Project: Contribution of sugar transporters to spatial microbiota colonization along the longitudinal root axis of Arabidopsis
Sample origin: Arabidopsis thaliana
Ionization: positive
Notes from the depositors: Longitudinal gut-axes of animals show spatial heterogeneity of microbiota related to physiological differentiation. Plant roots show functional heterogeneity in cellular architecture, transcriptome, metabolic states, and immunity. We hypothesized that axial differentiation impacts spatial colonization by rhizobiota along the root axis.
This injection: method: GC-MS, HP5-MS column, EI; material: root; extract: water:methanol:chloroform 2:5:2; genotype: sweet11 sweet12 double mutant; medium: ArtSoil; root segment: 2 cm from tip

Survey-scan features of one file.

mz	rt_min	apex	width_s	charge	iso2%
191.1	13.97	8.3e3	2	1	-
174.0	13.97	2.5e3	2	-	-
218.0	13.97	2.1e3	4	-	-
256.1	13.99	3.0e3	2	-	-
157.1	13.99	4.3e3	2	-	-
117.0	14.00	6.7e3	3	-	-
292.1	14.00	4.1e3	2	1	22
333.1	14.00	6.0e3	2	1	19
189.0	14.00	2.6e3	5	-	-
190.0	14.00	1.9e3	2	-	-
133.0	14.01	8.0e3	3	-	-
217.1	14.01	6.5e3	4	-	-
231.1	14.01	6.4e3	2	1	21
67.0	14.01	3.8e3	2	-	-
72.1	14.01	3.4e3	2	-	-
115.0	14.01	2.9e3	3	-	-
219.0	14.01	2.2e3	3	-	-
150.0	14.01	1.8e3	3	-	-
99.0	14.01	1.8e3	3	-	-
141.0	14.01	1.5e3	3	-	-
257.0	14.01	9.7e3	2	1	25
183.0	14.01	9.1e3	2	-	-
221.1	14.01	7.1e3	2	1	19
129.0	14.01	7.1e3	2	-	-
185.0	14.01	3.7e3	2	1	-
285.0	14.01	3.6e3	2	1	-
303.1	14.01	3.4e3	2	1	-
143.0	14.01	3.3e3	2	-	-
229.1	14.01	3.1e3	2	-	-
319.1	14.01	3.1e3	2	-	-
301.0	14.01	2.6e3	2	-	-
215.0	14.01	2.5e3	2	-	-
171.0	14.01	2.2e3	2	-	-
184.0	14.01	2.2e3	2	-	-
116.0	14.01	2.1e3	3	-	-
245.0	14.01	1.7e3	3	-	-
85.0	14.01	1.7e3	3	-	-
163.0	14.01	1.7e3	2	-	-
111.0	14.01	1.5e3	2	-	-
305.1	14.01	9.9e3	2	1	18
